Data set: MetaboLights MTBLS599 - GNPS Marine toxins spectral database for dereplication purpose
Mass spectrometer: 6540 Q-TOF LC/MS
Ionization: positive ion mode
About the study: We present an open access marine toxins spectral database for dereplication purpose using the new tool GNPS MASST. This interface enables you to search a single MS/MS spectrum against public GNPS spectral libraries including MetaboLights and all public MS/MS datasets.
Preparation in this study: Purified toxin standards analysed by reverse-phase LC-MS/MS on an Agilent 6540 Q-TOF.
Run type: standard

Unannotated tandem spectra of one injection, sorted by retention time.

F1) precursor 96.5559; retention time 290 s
#mass/charge | height
62.9222 | 2795
62.9562 | 1965
64.9201 | 1428
65.0308 | 673
67.0469 | 2455
69.0624 | 1955
70.0575 | 5566
71.0416 | 1442
71.0776 | 1382
73.0208 | 2425
77.0302 | 2402
79.0452 | 1649
80.0455 | 546
80.9650 | 9999
81.0613 | 2131
83.0403 | 601
83.0766 | 837
87.0346 | 1484
88.0659 | 2335
89.0504 | 4423
91.0442 | 1717
93.0592 | 1070

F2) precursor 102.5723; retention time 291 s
#mass/charge | height
62.9284 | 2284
62.9627 | 1406
64.9260 | 1038
65.0382 | 881
67.0534 | 1584
69.0696 | 1251
70.0650 | 3039
71.0493 | 738
71.0851 | 994
73.0280 | 1828
77.0384 | 1880
79.0538 | 1371
80.0527 | 456
80.9729 | 7660
81.0682 | 1321
87.0434 | 796
88.0751 | 1660
89.0591 | 2937
91.0527 | 1023
93.0690 | 643
95.0847 | 1105
98.9834 | 9999

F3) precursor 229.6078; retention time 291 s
#mass/charge | height
62.9285 | 2522
62.9625 | 884
64.9268 | 976
67.0534 | 1838
69.0694 | 878
70.0645 | 3344
71.0482 | 882
71.0852 | 1146
73.0280 | 2127
77.0374 | 1487
79.0536 | 1554
80.9727 | 7983
81.0690 | 1572
83.0844 | 649
87.0437 | 692
88.0748 | 1198
89.0589 | 3676
91.0534 | 1583
93.0683 | 976
95.0847 | 668
98.9833 | 9999
105.0689 | 785

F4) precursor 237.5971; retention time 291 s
#mass/charge | height
62.9283 | 2323
62.9622 | 1266
64.9264 | 1518
67.0537 | 1898
69.0693 | 1548
70.0646 | 2340
71.0482 | 1098
71.0847 | 1107
73.0277 | 1222
77.0380 | 1877
79.0535 | 1592
80.9729 | 5273
81.0694 | 1948
87.0428 | 1527
88.0757 | 1389
89.0587 | 3728
91.0530 | 1741
93.0689 | 1022
95.0847 | 1181
98.9834 | 9999
109.0995 | 849
133.0844 | 965

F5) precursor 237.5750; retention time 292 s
#mass/charge | height
62.9224 | 3957
64.9206 | 1620
65.0311 | 1310
67.0471 | 2868
69.0628 | 2181
70.0577 | 4401
71.0415 | 1461
71.0780 | 1930
73.0208 | 2236
77.0310 | 2915
79.0463 | 1631
80.9651 | 7231
81.0614 | 2293
87.0342 | 1608
88.0669 | 2210
89.0509 | 5502
91.0449 | 2494
93.0595 | 1172
95.0756 | 2418
98.9737 | 9999
105.0595 | 1372
133.0723 | 1180

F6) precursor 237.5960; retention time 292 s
#mass/charge | height
62.9283 | 4377
62.9622 | 1515
64.9263 | 2124
65.0382 | 1933
67.0539 | 3967
69.0689 | 2084
70.0643 | 4135
71.0479 | 2805
73.0276 | 2605
77.0381 | 3637
79.0540 | 2236
80.9728 | 6982
81.0690 | 3232
87.0434 | 2629
88.0755 | 2729
89.0587 | 6298
91.0527 | 2688
95.0848 | 2098
98.9832 | 9999
105.0686 | 1510
123.0791 | 1459
133.0849 | 1980

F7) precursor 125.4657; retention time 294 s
#mass/charge | height
62.9226 | 3894
64.9205 | 2242
65.0325 | 1539
67.0473 | 2646
69.0632 | 2783
70.0582 | 3942
71.0416 | 2014
71.0776 | 1671
73.0209 | 2710
77.0306 | 3730
79.0460 | 2549
81.0614 | 2610
83.0770 | 1090
87.0356 | 1771
88.0663 | 1505
89.0505 | 6459
90.9668 | 973
91.0446 | 9999
93.0605 | 2080
95.0756 | 1754
98.9736 | 1355
107.0383 | 923

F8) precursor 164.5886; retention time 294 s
#mass/charge | height
62.9284 | 3672
64.9265 | 1029
65.0377 | 1327
67.0535 | 2976
69.0694 | 1811
70.0647 | 2634
71.0482 | 2027
71.0851 | 1310
73.0278 | 2007
77.0379 | 3662
79.0538 | 2159
81.0689 | 2605
83.0843 | 1012
87.0430 | 1865
88.0750 | 1498
89.0592 | 5546
91.0535 | 9999
93.0687 | 1482
95.0846 | 1843
98.9837 | 1132
107.0845 | 1031
133.0864 | 998

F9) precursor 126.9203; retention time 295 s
#mass/charge | height
62.9284 | 3003
63.0223 | 865
64.9263 | 1063
65.0379 | 1192
67.0533 | 2702
69.0693 | 1174
70.0649 | 2754
71.0481 | 1050
71.0851 | 1131
73.0277 | 1302
77.0381 | 2905
79.0535 | 1571
81.0691 | 1438
87.0430 | 1488
88.0745 | 1255
89.0588 | 3076
91.0535 | 9999
93.0685 | 1254
95.0849 | 1300
105.0693 | 1063
107.0482 | 940
123.0794 | 773

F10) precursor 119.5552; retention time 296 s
#mass/charge | height
62.9284 | 1922
63.0224 | 595
64.9262 | 759
65.0382 | 921
67.0535 | 1620
69.0682 | 942
70.0646 | 4675
71.0488 | 692
71.0848 | 1001
73.0277 | 1027
77.0378 | 2571
79.0535 | 917
81.0694 | 1099
87.0434 | 1226
88.0750 | 1799
89.0592 | 3091
91.0535 | 9999
92.0566 | 1006
93.0688 | 776
95.0844 | 1027
105.0694 | 1020
109.1005 | 578

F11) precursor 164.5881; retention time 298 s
#mass/charge | height
62.9284 | 2578
64.9269 | 1230
65.0379 | 1063
67.0533 | 2132
69.0689 | 1598
70.0647 | 9999
71.0486 | 1038
71.0847 | 1798
73.0271 | 1384
77.0380 | 2903
79.0531 | 1793
81.0691 | 1479
87.0438 | 1161
88.0749 | 3291
89.0585 | 3606
91.0534 | 8720
93.0690 | 915
95.0845 | 1185
105.0691 | 996
107.0484 | 908
123.0792 | 1007
135.0432 | 1090

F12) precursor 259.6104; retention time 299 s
#mass/charge | height
62.9285 | 3940
63.0224 | 2196
64.9265 | 1661
65.0376 | 1398
67.0534 | 3100
69.0689 | 2243
70.0644 | 9999
71.0486 | 1446
71.0853 | 1825
77.0378 | 5956
79.0537 | 1872
81.0687 | 2369
87.0432 | 2663
88.0752 | 4377
89.0591 | 5273
91.0535 | 5888
93.0683 | 1234
95.0847 | 2064
105.0691 | 1853
107.0487 | 1523
107.0843 | 1251
135.0431 | 2169
